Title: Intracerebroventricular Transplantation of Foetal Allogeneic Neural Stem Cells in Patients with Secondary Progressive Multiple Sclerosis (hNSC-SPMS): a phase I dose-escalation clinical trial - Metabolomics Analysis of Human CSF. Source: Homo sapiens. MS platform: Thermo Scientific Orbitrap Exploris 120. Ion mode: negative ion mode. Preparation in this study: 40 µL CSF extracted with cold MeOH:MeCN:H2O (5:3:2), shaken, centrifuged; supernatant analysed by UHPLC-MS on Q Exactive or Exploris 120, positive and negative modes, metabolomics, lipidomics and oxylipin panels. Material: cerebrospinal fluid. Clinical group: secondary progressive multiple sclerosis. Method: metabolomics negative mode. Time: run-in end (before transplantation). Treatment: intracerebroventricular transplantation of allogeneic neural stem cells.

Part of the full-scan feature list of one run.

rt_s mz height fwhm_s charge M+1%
51 206.9499 1.5e5 3 - -
51 330.9167 1.0e5 2 - -
51 220.9187 8.9e4 4 - -
51 222.9368 4.5e5 5 - -
51 188.9393 3.9e5 4 - -
51 262.9293 3.3e5 4 - -
51 304.9399 2.4e5 4 - -
51 122.9676 2.1e5 6 - -
51 92.9280 1.7e5 28 - -
51 224.9338 1.5e5 6 - -
51 182.9232 1.1e5 5 - -
51 290.9242 9.0e4 4 - -
51 126.9051 8.8e4 22 - -
51 138.9989 8.7e4 5 - -
51 168.9731 8.5e4 4 - -
51 248.9136 6.8e4 4 - -
51 74.9619 2.4e5 9 - -
51 184.9680 7.3e4 5 - -
52 208.9211 1.1e5 5 - -
52 76.9590 8.2e4 8 - -
53 177.0405 7.8e4 20 - -
53 180.0666 1.4e6 1 1 9
53 151.0262 3.4e5 1 - -
53 262.0697 1.7e5 1 - -
53 202.0486 1.1e5 1 - -
53 284.0516 7.3e4 1 - -
53 135.0313 2.7e5 1 - -
53 131.0714 2.6e5 1 - -
54 243.0622 7.8e5 1 1 10
54 279.0390 2.8e5 1 1 11
54 170.0799 2.1e5 2 - -
54 198.0748 1.7e5 2 - -
54 212.0904 3.6e5 2 1 8
54 115.0401 2.1e5 3 - -
54 96.9697 1.7e5 42 - -
54 252.0829 9.0e4 2 - -
54 188.0460 7.4e4 2 - -
54 136.8917 3.8e5 18 - -
55 134.8947 1.1e6 19 - -
55 135.8948 1.3e5 19 - -
57 194.9059 5.8e5 14 - -
59 195.9058 9.0e4 11 - -
59 203.0231 1.6e5 3 - -
61 98.0248 1.6e5 21 - -
62 267.0735 1.3e5 2 - -
63 126.9647 4.4e5 3 - -
63 159.0150 1.7e5 9 - -
63 109.0408 6.8e4 28 - -
64 129.0558 5.9e5 8 1 7
64 68.0142 1.4e5 54 - -
64 91.0221 1.0e5 3 - -
65 172.9942 1.3e5 11 - -
66 159.0150 1.7e5 2 - -
67 126.9647 4.2e5 1 - -
67 126.9647 4.4e5 2 - -
69 98.0248 1.5e5 2 - -
70 177.9682 1.8e5 12 - -
70 91.0221 1.1e5 2 - -
70 96.9601 1.8e5 25 - -
71 83.0251 3.9e5 54 - -
71 91.0221 9.9e4 3 - -
72 164.0718 9.8e5 14 1 10
72 98.0248 1.8e5 3 - -
72 177.9682 1.9e5 2 - -
72 116.9725 1.7e5 7 - -
73 126.9647 4.6e5 5 - -
74 86.0248 9.1e4 58 - -
77 177.9682 2.1e5 4 - -
77 203.0295 1.6e5 36 - -
77 98.0248 1.8e5 11 - -
78 236.9923 2.6e5 30 1 14
78 121.0296 7.0e4 32 - -
78 177.9682 1.9e5 2 - -
78 91.0221 9.3e4 4 - -
78 97.0408 8.6e4 55 - -
78 161.0126 7.6e4 27 - -
79 172.9942 6.2e5 12 - -
79 96.9601 1.9e5 14 - -
79 117.0044 7.4e4 21 - -
79 132.9235 6.8e4 45 - -
80 177.9682 2.1e5 1 - -
80 176.9811 1.2e5 31 - -
81 287.0110 1.5e5 27 - -
81 115.0513 9.3e4 63 - -
81 159.0150 4.8e5 31 - -
81 189.0140 6.9e4 34 - -
82 189.0074 4.5e5 36 - -
82 126.9647 4.4e5 1 - -
82 112.9857 2.0e5 5 - -
82 144.9993 1.4e5 35 - -
82 222.9766 1.4e5 29 - -
82 343.0371 1.3e5 21 - -
82 126.9051 1.0e5 24 - -
82 188.0132 1.7e5 36 - -
82 91.0221 9.8e4 4 - -
84 329.0216 9.9e4 34 - -
84 312.8229 6.7e4 57 - -
84 112.9857 1.9e5 9 - -
84 174.9547 1.3e5 24 - -
85 301.0267 1.7e5 23 - -
85 202.0266 7.8e5 4 - -
85 98.0248 1.7e5 7 - -
88 202.0264 7.0e5 2 - -
88 114.9341 1.4e5 45 - -
89 172.9942 6.1e5 7 - -
89 124.0404 7.0e4 42 - -
90 160.0158 6.9e4 30 - -
91 96.9601 1.6e5 2 - -
91 126.9647 4.5e5 13 - -
92 98.0248 1.6e5 2 - -
92 91.0221 9.6e4 8 - -
93 112.9857 1.7e5 2 - -
93 98.0248 1.7e5 2 - -
94 91.0221 8.9e4 3 - -
95 112.9857 1.8e5 2 - -
96 174.9922 1.5e5 51 - -
97 92.9280 1.0e5 3 - -
97 98.0248 1.6e5 4 - -
97 87.0088 1.2e5 18 - -
97 165.8374 1.1e5 26 - -
97 112.9857 1.8e5 2 - -
97 163.8404 1.2e5 9 - -
98 91.0221 7.9e4 2 - -
99 92.9281 1.0e5 5 - -
99 126.9647 4.5e5 5 - -
100 91.0221 8.9e4 2 - -
101 126.9051 1.0e5 8 - -
101 124.0404 7.4e4 11 - -
102 120.0316 1.8e5 4 - -
102 98.0248 1.8e5 12 - -
102 74.0248 2.0e5 20 - -
103 299.0064 7.8e4 9 - -
104 269.0130 3.7e5 12 1 12
104 254.9973 1.8e5 10 - -
104 351.0160 7.1e4 7 - -
105 283.0286 4.4e5 11 1 6
105 202.0289 3.4e5 13 - -
105 159.0150 2.5e5 5 - -
105 134.0473 1.7e5 4 - -
105 173.9950 9.9e4 35 - -
105 359.0147 7.1e4 12 - -
105 284.9907 6.9e4 9 - -
105 126.9647 4.6e5 2 - -
105 109.0408 6.8e4 27 - -
105 158.9786 1.2e5 7 1 16
105 218.0064 9.9e4 11 1 23
105 172.9942 7.6e5 17 - -
105 202.0264 7.1e5 12 - -
105 188.9718 1.8e5 10 - -
105 247.1187 1.5e5 1 - -
105 238.9688 8.8e4 43 - -
105 277.0597 7.4e4 1 - -
105 240.9817 6.7e4 7 - -
106 202.9874 7.1e5 14 1 5
106 236.9768 9.1e4 31 - -
106 317.9768 8.3e4 11 - -
106 316.9789 7.4e4 9 - -
106 151.0432 1.4e5 2 - -
106 344.9990 7.5e4 10 - -
106 176.9502 7.3e4 41 - -
106 217.0031 1.4e6 14 - -
106 220.9602 2.0e5 41 - -
106 271.0701 1.7e5 1 - -
106 212.0023 1.4e5 1 - -
106 345.0942 1.3e5 1 - -
106 222.9557 8.3e4 28 - -
106 331.0787 8.0e4 1 - -
107 234.9758 1.4e6 46 1 6
107 85.0295 2.0e5 1 - -
107 126.9051 1.6e5 13 - -
107 176.9703 9.0e4 26 - -
107 126.9647 4.4e5 3 - -
107 221.9580 2.9e5 24 1 6
107 174.9546 1.8e5 24 - -
107 235.9737 1.4e6 47 - -
107 157.0871 4.4e5 2 1 7
107 261.1344 2.6e5 1 - -
107 185.0278 1.6e5 1 - -
107 213.9638 1.5e5 1 - -
107 165.8374 1.2e5 4 - -
107 163.8403 1.1e5 4 - -
107 177.9682 3.7e5 30 - -
107 212.0484 3.3e5 1 - -
107 541.2657 1.7e5 1 - -
107 171.0483 1.3e5 2 - -
107 360.2392 1.2e5 1 - -
107 214.0454 1.1e5 1 - -
108 167.0202 1.3e6 1 - -
108 188.0107 4.7e5 36 - -
108 178.0669 2.7e5 1 - -
108 227.0413 2.3e5 1 - -
108 149.0096 1.9e5 1 - -
108 207.0121 1.7e5 1 - -
108 213.0256 1.7e5 1 - -
108 168.0198 1.4e5 1 - -
108 539.2500 1.1e5 1 - -
108 182.0095 7.3e4 1 - -
108 168.9894 9.5e5 1 - -
108 212.9792 5.0e5 1 - -
108 186.0561 1.3e5 1 - -
